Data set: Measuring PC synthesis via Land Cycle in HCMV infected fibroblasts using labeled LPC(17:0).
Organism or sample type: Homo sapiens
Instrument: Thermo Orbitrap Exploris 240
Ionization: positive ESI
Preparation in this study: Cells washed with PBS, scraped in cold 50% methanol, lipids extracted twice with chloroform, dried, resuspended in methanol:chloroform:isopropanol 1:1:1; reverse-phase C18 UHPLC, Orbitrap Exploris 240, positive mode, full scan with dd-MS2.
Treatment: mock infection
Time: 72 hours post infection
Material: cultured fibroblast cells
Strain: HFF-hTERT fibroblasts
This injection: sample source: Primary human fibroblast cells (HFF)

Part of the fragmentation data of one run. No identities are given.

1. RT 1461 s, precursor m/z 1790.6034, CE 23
```text
192.255 / 880
487.710 / 999
```

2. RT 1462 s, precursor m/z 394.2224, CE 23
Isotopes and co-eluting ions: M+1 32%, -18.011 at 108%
```text
176.830 / 491
202.089 / 999
219.877 / 543
```

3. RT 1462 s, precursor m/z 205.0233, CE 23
```text
122.902 / 97
129.904 / 102
205.023 / 999
```

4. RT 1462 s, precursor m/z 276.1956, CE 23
```text
149.902 / 563
164.198 / 525
182.102 / 549
276.197 / 999
```

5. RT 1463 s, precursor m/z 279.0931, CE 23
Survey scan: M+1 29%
```text
151.017 / 46
228.959 / 92
228.974 / 107
279.093 / 999
```

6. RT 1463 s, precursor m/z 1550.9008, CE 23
```text
161.031 / 315
192.603 / 276
202.089 / 399
228.960 / 999
228.975 / 423
251.472 / 315
304.133 / 313
436.690 / 330
571.161 / 290
1007.202 / 307
```

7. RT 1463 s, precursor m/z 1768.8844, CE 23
```text
202.089 / 999
446.274 / 476
634.006 / 515
654.953 / 484
995.446 / 583
1356.722 / 634
```

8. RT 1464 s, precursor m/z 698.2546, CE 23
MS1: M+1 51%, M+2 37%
```text
73.399 / 761
74.877 / 835
80.948 / 999
85.373 / 775
86.216 / 911
107.165 / 904
131.354 / 781
190.970 / 799
267.637 / 951
```

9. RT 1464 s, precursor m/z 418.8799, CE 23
```text
68.012 / 549
91.062 / 546
99.935 / 498
113.000 / 499
228.960 / 724
228.973 / 999
311.060 / 548
371.062 / 561
```

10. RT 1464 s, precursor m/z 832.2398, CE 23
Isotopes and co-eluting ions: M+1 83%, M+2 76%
```text
228.967 / 107
239.095 / 127
281.052 / 116
299.062 / 261
355.070 / 999
359.030 / 104
410.990 / 89
429.089 / 171
503.111 / 88
676.412 / 83
```

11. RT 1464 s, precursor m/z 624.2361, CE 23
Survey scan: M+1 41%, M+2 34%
```text
69.957 / 577
172.053 / 633
184.121 / 596
202.089 / 999
340.212 / 542
445.177 / 568
```

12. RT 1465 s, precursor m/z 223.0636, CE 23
```text
69.033 / 199
82.017 / 193
97.865 / 209
104.120 / 225
223.063 / 999
```

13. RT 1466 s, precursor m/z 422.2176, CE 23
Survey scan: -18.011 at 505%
```text
57.087 / 766
88.978 / 999
201.146 / 843
209.012 / 754
267.744 / 876
399.199 / 777
```

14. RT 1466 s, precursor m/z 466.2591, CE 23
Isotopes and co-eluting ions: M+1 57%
```text
89.984 / 452
91.880 / 544
202.090 / 999
318.353 / 469
433.713 / 506
```

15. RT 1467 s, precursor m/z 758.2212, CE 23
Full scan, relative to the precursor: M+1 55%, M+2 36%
```text
149.045 / 156
221.085 / 154
239.095 / 161
281.051 / 410
299.061 / 999
355.070 / 418
359.029 / 366
415.037 / 364
429.089 / 578
503.107 / 562
```

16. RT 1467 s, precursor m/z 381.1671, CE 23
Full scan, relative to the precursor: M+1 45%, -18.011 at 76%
```text
86.915 / 54
152.811 / 51
197.096 / 55
228.960 / 68
269.790 / 62
381.167 / 999
```

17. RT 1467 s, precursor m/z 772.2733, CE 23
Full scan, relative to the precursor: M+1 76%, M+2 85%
```text
92.918 / 166
202.078 / 999
202.088 / 161
575.962 / 176
```

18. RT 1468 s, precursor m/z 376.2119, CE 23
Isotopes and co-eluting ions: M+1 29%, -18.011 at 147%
```text
72.916 / 210
110.125 / 221
122.949 / 195
148.995 / 225
202.078 / 999
203.082 / 226
228.961 / 285
301.921 / 212
306.881 / 212
346.825 / 199
```

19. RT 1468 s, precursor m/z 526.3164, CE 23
```text
57.975 / 195
107.033 / 223
157.093 / 233
202.078 / 999
216.057 / 205
228.970 / 865
472.446 / 205
476.009 / 204
```

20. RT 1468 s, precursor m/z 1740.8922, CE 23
```text
175.606 / 201
202.078 / 999
228.966 / 778
232.748 / 204
240.845 / 224
269.021 / 214
289.980 / 203
295.848 / 206
320.139 / 223
336.269 / 209
```

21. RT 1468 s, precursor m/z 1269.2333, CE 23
```text
202.078 / 999
232.744 / 212
535.683 / 230
603.428 / 227
```

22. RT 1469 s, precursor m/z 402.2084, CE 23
```text
69.038 / 215
98.016 / 186
158.933 / 191
202.078 / 999
237.154 / 179
```

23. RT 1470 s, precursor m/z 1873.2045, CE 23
```text
202.078 / 999
211.053 / 238
247.216 / 226
275.845 / 220
428.914 / 244
479.776 / 273
512.664 / 223
856.029 / 243
1155.197 / 317
1777.883 / 224
```

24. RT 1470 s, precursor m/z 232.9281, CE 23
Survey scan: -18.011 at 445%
```text
112.053 / 151
202.078 / 999
203.082 / 143
```

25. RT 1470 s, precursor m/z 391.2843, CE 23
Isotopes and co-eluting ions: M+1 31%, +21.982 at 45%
```text
55.192 / 973
56.610 / 987
65.164 / 957
67.756 / 999
74.573 / 934
89.761 / 966
136.156 / 960
170.440 / 916
252.614 / 977
278.559 / 997
```

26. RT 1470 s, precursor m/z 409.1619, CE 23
```text
121.872 / 216
202.090 / 463
228.961 / 999
228.977 / 405
286.924 / 203
318.793 / 212
409.162 / 737
```

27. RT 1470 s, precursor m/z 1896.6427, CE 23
```text
193.106 / 879
328.179 / 937
447.674 / 804
534.489 / 938
538.199 / 999
593.289 / 915
846.898 / 870
855.624 / 996
1378.938 / 932
```

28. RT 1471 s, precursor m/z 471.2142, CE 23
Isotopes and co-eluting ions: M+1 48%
```text
94.106 / 175
123.931 / 189
188.238 / 157
197.079 / 197
310.024 / 150
348.972 / 155
375.383 / 231
447.090 / 156
471.215 / 999
```

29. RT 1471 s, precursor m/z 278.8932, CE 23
```text
51.001 / 904
94.009 / 911
125.071 / 999
273.125 / 909
```

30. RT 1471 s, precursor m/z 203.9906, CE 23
```text
130.045 / 169
173.059 / 170
203.990 / 999
```

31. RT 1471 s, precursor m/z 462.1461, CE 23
```text
101.039 / 902
176.108 / 905
223.013 / 931
329.749 / 966
429.296 / 999
```

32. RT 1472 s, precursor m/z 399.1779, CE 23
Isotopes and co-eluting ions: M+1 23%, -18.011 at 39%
```text
68.921 / 21
100.860 / 20
122.845 / 20
204.772 / 20
219.169 / 24
228.965 / 26
399.178 / 999
```

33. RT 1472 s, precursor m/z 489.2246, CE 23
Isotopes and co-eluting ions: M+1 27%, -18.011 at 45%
```text
146.186 / 46
187.899 / 50
215.947 / 52
264.240 / 50
489.225 / 999
```

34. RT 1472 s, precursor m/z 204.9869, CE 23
```text
88.978 / 195
139.995 / 101
204.987 / 999
```

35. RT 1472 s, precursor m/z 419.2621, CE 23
```text
88.978 / 983
97.900 / 999
112.922 / 865
176.145 / 815
216.270 / 912
```

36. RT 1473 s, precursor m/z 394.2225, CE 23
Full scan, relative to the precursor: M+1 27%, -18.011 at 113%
```text
57.906 / 793
80.064 / 820
83.960 / 865
88.978 / 993
103.092 / 736
133.095 / 746
213.210 / 999
258.776 / 819
```

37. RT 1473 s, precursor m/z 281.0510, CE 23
```text
65.078 / 555
172.925 / 555
185.139 / 468
281.051 / 999
```

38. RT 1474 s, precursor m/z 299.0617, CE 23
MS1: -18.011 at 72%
```text
91.899 / 464
111.862 / 436
202.089 / 804
228.965 / 999
271.018 / 469
```

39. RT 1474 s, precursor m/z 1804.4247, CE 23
```text
218.238 / 999
235.616 / 798
274.109 / 764
317.433 / 879
508.000 / 957
550.125 / 887
```

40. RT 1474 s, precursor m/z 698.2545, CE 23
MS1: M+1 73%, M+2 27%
```text
76.918 / 828
210.790 / 771
268.994 / 755
320.777 / 786
341.112 / 979
453.680 / 824
478.431 / 766
582.112 / 999
609.884 / 782
640.485 / 901
```

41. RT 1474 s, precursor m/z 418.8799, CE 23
```text
56.088 / 481
76.938 / 481
80.955 / 473
124.045 / 510
150.006 / 474
202.090 / 999
299.052 / 539
398.748 / 558
```

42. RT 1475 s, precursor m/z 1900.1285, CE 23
```text
150.220 / 822
182.313 / 788
396.804 / 831
678.102 / 829
703.115 / 820
753.215 / 999
892.666 / 853
```

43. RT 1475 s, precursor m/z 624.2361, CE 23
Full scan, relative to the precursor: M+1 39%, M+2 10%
```text
66.061 / 541
115.014 / 691
191.871 / 789
228.971 / 999
238.994 / 605
288.050 / 617
470.251 / 692
```

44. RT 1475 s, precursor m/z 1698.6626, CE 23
```text
225.008 / 839
244.083 / 862
318.076 / 803
364.063 / 999
448.616 / 918
718.193 / 832
921.538 / 922
1185.733 / 973
1230.308 / 912
1374.834 / 971
```

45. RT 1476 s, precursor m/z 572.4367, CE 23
```text
87.074 / 637
202.090 / 999
202.863 / 646
277.001 / 573
293.024 / 497
504.760 / 625
```

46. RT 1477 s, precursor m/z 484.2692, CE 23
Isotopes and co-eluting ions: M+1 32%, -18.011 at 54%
```text
69.932 / 247
164.000 / 233
188.163 / 271
383.138 / 276
484.276 / 999
```

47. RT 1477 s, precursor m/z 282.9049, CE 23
```text
202.089 / 999
228.967 / 769
```

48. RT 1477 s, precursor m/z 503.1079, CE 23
```text
54.054 / 356
125.890 / 437
149.045 / 353
167.056 / 364
250.830 / 342
281.052 / 321
299.062 / 999
415.037 / 863
493.122 / 311
```

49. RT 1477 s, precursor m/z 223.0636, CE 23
```text
171.200 / 175
202.089 / 361
223.063 / 999
```

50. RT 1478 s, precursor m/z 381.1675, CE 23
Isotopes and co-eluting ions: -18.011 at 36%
```text
67.824 / 59
74.836 / 48
105.342 / 58
111.515 / 59
114.670 / 54
144.500 / 52
200.668 / 59
220.843 / 68
377.443 / 55
381.167 / 999
```

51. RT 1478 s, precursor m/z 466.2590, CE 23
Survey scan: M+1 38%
```text
51.713 / 973
54.341 / 904
59.420 / 914
62.675 / 911
64.359 / 921
71.040 / 929
83.069 / 932
100.531 / 999
130.772 / 927
142.275 / 913
```

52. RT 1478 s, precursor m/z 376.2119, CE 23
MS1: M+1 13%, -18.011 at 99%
```text
151.157 / 675
228.964 / 999
268.010 / 602
280.692 / 600
283.288 / 582
311.124 / 652
322.693 / 696
344.810 / 648
```

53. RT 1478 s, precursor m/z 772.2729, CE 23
```text
80.948 / 361
87.930 / 239
93.981 / 269
153.994 / 252
155.903 / 243
207.934 / 237
228.962 / 999
351.106 / 280
700.703 / 245
```

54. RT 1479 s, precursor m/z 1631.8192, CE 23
```text
195.921 / 868
315.161 / 851
526.636 / 919
543.363 / 999
796.818 / 937
```

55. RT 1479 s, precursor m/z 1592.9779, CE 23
```text
170.155 / 849
292.471 / 766
487.634 / 834
736.139 / 999
853.880 / 827
930.237 / 859
1087.188 / 942
```

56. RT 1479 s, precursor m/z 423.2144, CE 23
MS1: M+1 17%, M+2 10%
```text
91.876 / 53
129.898 / 49
154.090 / 55
184.781 / 54
228.964 / 107
352.731 / 54
407.929 / 60
423.214 / 999
```

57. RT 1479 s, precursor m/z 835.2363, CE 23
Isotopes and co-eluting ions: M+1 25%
```text
226.054 / 762
228.964 / 878
356.070 / 999
508.990 / 837
518.142 / 751
```

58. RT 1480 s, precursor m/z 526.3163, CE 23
```text
68.995 / 916
82.903 / 864
102.895 / 999
166.865 / 845
237.932 / 963
338.759 / 911
518.420 / 854
```

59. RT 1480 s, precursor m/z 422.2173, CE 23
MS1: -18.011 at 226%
```text
90.427 / 857
95.823 / 862
102.079 / 846
126.212 / 788
126.217 / 999
135.422 / 739
142.286 / 724
154.476 / 834
168.040 / 774
228.962 / 878
```

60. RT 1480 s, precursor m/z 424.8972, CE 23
```text
60.950 / 846
89.986 / 999
99.000 / 795
152.835 / 862
183.193 / 844
196.058 / 994
213.855 / 910
306.000 / 877
383.998 / 803
```

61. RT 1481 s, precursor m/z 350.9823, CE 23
```text
68.029 / 590
79.909 / 514
90.977 / 999
171.177 / 538
187.970 / 564
220.934 / 561
282.306 / 606
```

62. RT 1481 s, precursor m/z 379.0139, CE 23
```text
56.927 / 865
57.002 / 999
90.947 / 776
93.116 / 911
228.967 / 942
```

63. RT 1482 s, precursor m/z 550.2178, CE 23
```text
106.125 / 952
189.121 / 991
218.023 / 999
347.252 / 899
```

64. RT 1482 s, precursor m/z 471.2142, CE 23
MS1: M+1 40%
```text
206.984 / 133
228.959 / 383
228.974 / 257
278.268 / 157
278.322 / 131
334.980 / 119
356.884 / 128
471.214 / 999
```

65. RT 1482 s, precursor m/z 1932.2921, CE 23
```text
177.901 / 564
228.966 / 999
292.162 / 534
337.488 / 609
353.996 / 638
445.877 / 590
571.293 / 550
862.279 / 636
1327.987 / 664
1572.037 / 631
```

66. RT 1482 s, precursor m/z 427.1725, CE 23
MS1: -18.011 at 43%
```text
94.904 / 160
105.003 / 178
111.060 / 161
164.932 / 173
202.203 / 172
427.173 / 999
```

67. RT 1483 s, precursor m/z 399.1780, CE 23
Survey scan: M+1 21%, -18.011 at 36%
```text
88.978 / 22
157.898 / 20
241.036 / 21
399.178 / 999
```

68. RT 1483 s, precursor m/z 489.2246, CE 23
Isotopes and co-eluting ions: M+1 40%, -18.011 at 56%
```text
65.971 / 53
130.845 / 42
418.995 / 71
479.218 / 45
489.225 / 999
```

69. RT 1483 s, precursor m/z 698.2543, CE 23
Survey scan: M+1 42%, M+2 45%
```text
80.948 / 206
106.901 / 183
165.893 / 203
181.196 / 219
202.078 / 999
225.863 / 182
444.447 / 220
453.668 / 210
513.182 / 205
639.216 / 207
```

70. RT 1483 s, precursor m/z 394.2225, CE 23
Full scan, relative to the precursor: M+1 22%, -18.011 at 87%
```text
202.078 / 999
228.965 / 291
308.774 / 213
```

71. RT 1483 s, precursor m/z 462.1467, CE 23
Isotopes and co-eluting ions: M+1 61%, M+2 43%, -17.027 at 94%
```text
57.900 / 158
78.038 / 137
115.040 / 163
176.230 / 196
202.078 / 999
228.960 / 561
338.714 / 151
375.992 / 181
451.694 / 169
```

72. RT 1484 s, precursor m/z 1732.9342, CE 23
```text
202.078 / 999
217.063 / 203
255.297 / 260
487.966 / 246
737.323 / 219
```

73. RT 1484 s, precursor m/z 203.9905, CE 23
```text
200.243 / 166
202.078 / 999
203.991 / 819
```

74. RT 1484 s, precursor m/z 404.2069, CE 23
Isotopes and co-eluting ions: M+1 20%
```text
56.044 / 149
122.144 / 145
202.078 / 999
203.085 / 171
```

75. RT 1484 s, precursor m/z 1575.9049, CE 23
```text
164.476 / 191
202.078 / 999
211.924 / 218
242.473 / 212
553.054 / 232
566.283 / 223
610.156 / 224
617.140 / 211
930.934 / 305
1249.515 / 234
```

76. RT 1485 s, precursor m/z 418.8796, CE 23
```text
104.970 / 231
120.015 / 280
148.907 / 275
151.161 / 236
202.078 / 999
202.791 / 273
203.081 / 386
253.843 / 271
283.326 / 257
```

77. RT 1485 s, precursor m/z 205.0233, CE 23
```text
46.929 / 79
48.991 / 82
72.092 / 87
88.978 / 121
202.077 / 405
203.081 / 112
205.023 / 999
```

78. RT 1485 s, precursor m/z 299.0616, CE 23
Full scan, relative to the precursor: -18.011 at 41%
```text
60.014 / 142
70.980 / 129
74.032 / 129
79.053 / 134
125.164 / 128
140.841 / 126
143.003 / 147
202.078 / 999
225.127 / 199
299.064 / 152
```

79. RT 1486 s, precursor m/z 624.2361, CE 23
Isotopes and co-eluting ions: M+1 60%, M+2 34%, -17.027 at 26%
```text
143.110 / 341
168.159 / 376
228.965 / 999
245.184 / 333
266.234 / 405
299.188 / 328
469.729 / 389
```

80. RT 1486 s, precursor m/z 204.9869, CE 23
```text
83.017 / 97
88.978 / 119
101.004 / 121
204.987 / 999
```

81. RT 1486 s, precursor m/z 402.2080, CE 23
```text
61.148 / 861
65.528 / 947
69.758 / 966
86.924 / 906
115.607 / 874
131.813 / 999
133.570 / 921
134.085 / 963
202.309 / 899
390.518 / 866
```

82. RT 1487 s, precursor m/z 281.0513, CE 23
```text
131.073 / 271
132.086 / 295
162.186 / 245
281.051 / 999
```

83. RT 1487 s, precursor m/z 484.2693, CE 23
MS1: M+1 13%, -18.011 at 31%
```text
56.045 / 304
108.074 / 365
228.965 / 337
257.007 / 287
327.692 / 277
399.692 / 283
469.696 / 343
481.733 / 308
484.275 / 999
```

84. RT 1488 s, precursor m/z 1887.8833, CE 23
```text
160.719 / 489
202.089 / 999
228.960 / 552
322.152 / 495
342.145 / 472
369.202 / 482
397.993 / 465
742.660 / 507
942.766 / 630
1392.253 / 530
```

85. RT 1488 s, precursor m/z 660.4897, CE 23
```text
177.847 / 518
202.090 / 999
276.182 / 480
288.962 / 484
292.156 / 421
353.187 / 517
356.029 / 516
359.814 / 603
496.072 / 540
610.049 / 530
```

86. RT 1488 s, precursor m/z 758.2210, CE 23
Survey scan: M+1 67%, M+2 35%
```text
221.085 / 225
225.043 / 146
239.095 / 220
281.051 / 405
299.061 / 999
355.070 / 374
359.029 / 289
415.036 / 397
429.088 / 713
503.107 / 628
```

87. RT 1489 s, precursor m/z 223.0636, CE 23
```text
84.109 / 156
223.064 / 999
```

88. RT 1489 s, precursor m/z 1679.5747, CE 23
```text
228.974 / 977
598.421 / 912
847.062 / 999
```

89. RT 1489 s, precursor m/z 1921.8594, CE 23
```text
186.972 / 525
202.089 / 999
220.484 / 493
272.320 / 518
359.570 / 536
406.744 / 588
412.679 / 601
1832.970 / 587
1844.036 / 713
1859.207 / 668
```

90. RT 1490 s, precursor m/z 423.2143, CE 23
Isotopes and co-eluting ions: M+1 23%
```text
90.893 / 55
183.116 / 55
256.761 / 65
369.675 / 65
423.214 / 999
```

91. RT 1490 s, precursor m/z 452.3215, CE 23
```text
99.989 / 865
104.040 / 895
213.798 / 863
255.274 / 999
```

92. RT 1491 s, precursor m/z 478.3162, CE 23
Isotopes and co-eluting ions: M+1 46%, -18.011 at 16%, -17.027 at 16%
```text
186.118 / 999
199.839 / 958
250.090 / 994
269.078 / 890
```

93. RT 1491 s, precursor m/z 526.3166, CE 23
```text
99.021 / 283
168.106 / 326
187.834 / 276
228.958 / 712
228.973 / 999
313.185 / 304
383.082 / 309
```

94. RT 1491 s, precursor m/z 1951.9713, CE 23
```text
156.066 / 997
187.762 / 939
281.389 / 801
297.324 / 943
373.472 / 770
390.550 / 770
398.907 / 805
806.254 / 999
991.180 / 853
```

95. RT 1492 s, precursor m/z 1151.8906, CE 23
```text
137.865 / 537
192.041 / 597
197.086 / 516
202.089 / 999
228.962 / 530
460.086 / 570
466.240 / 617
910.112 / 520
```

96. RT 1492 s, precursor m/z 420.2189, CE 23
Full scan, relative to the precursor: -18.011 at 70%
```text
62.766 / 999
74.604 / 925
76.335 / 786
81.789 / 764
87.859 / 772
127.200 / 843
171.591 / 764
176.391 / 742
189.565 / 891
237.728 / 953
```

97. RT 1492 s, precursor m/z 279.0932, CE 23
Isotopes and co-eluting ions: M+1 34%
```text
54.923 / 58
98.994 / 55
119.035 / 66
279.093 / 999
```

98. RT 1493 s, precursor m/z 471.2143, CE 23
```text
56.889 / 128
77.919 / 144
103.944 / 151
223.783 / 129
228.971 / 526
310.325 / 135
340.159 / 128
379.683 / 155
446.476 / 130
471.215 / 999
```

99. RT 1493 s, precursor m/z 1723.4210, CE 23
```text
165.722 / 231
228.970 / 999
355.781 / 226
359.492 / 242
460.476 / 238
563.325 / 266
676.032 / 275
1361.280 / 251
1452.315 / 272
```

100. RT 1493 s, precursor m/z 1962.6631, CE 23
```text
271.121 / 899
275.260 / 758
329.642 / 939
373.970 / 999
417.903 / 943
```

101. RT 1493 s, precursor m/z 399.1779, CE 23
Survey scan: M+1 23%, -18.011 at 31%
```text
62.430 / 19
63.347 / 21
67.923 / 19
84.423 / 18
91.178 / 20
105.288 / 19
161.408 / 20
353.475 / 23
359.022 / 18
399.178 / 999
```

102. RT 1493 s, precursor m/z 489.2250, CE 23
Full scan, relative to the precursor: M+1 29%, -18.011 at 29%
```text
62.761 / 48
65.750 / 48
90.640 / 53
106.353 / 58
111.544 / 50
161.269 / 46
228.611 / 45
460.934 / 45
466.659 / 45
489.225 / 999
```

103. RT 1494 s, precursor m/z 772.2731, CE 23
```text
113.970 / 734
149.085 / 864
160.180 / 869
290.873 / 833
531.466 / 758
716.900 / 860
719.520 / 999
```

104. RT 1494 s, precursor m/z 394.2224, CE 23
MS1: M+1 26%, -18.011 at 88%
```text
81.894 / 606
102.100 / 596
224.136 / 753
228.967 / 999
236.190 / 618
287.251 / 580
```

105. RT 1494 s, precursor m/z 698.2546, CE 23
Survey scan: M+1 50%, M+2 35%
```text
146.145 / 620
174.837 / 519
221.084 / 778
369.123 / 999
389.228 / 636
399.032 / 604
```

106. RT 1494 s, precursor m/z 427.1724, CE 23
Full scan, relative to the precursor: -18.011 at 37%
```text
79.888 / 160
82.903 / 230
219.801 / 210
228.960 / 431
228.974 / 306
297.307 / 227
359.061 / 209
427.173 / 999
```

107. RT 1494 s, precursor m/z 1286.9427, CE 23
```text
202.089 / 999
213.854 / 471
436.765 / 555
568.761 / 558
681.216 / 573
806.674 / 656
860.875 / 531
876.977 / 535
```

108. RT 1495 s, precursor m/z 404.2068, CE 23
```text
66.094 / 183
151.167 / 197
228.967 / 999
244.283 / 224
348.736 / 210
355.732 / 227
```

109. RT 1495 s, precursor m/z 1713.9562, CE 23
```text
190.018 / 277
209.033 / 251
214.842 / 338
223.996 / 236
228.969 / 999
233.966 / 240
252.282 / 328
298.688 / 252
316.248 / 269
1571.657 / 312
```

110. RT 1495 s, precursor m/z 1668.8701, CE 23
```text
202.089 / 401
228.966 / 999
248.355 / 255
311.135 / 239
635.600 / 231
794.826 / 265
808.255 / 218
1084.778 / 232
1101.358 / 216
1101.517 / 248
```

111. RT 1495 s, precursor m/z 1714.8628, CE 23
```text
203.702 / 917
247.387 / 879
247.728 / 825
566.083 / 871
652.058 / 954
839.581 / 873
1083.086 / 856
1166.435 / 999
```

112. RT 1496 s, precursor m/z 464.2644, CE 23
```text
150.078 / 308
228.959 / 999
228.975 / 687
253.165 / 313
308.725 / 323
365.148 / 306
403.044 / 392
```

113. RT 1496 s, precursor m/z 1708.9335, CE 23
```text
190.053 / 265
202.089 / 472
219.493 / 241
228.963 / 999
313.685 / 242
621.200 / 263
652.599 / 251
826.770 / 256
875.854 / 275
1185.668 / 264
```

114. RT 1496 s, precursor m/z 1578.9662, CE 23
```text
202.089 / 999
204.439 / 530
308.471 / 455
309.592 / 455
622.831 / 485
642.008 / 477
812.660 / 604
1141.663 / 513
1358.808 / 495
1544.764 / 523
```

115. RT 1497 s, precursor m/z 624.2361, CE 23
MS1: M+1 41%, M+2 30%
```text
66.984 / 594
159.892 / 618
228.961 / 999
325.337 / 519
334.204 / 552
419.718 / 687
```

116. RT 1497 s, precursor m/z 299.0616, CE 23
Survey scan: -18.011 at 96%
```text
54.737 / 360
63.696 / 448
94.666 / 368
108.791 / 419
136.517 / 388
195.421 / 423
225.128 / 599
228.963 / 999
```

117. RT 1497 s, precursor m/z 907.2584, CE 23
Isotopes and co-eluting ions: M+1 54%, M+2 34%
```text
202.089 / 999
238.989 / 483
425.781 / 595
429.088 / 538
658.300 / 539
827.534 / 610
890.361 / 565
```

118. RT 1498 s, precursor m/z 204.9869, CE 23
```text
52.052 / 119
70.930 / 111
88.978 / 200
114.047 / 110
124.983 / 116
137.030 / 112
186.075 / 123
204.987 / 999
```
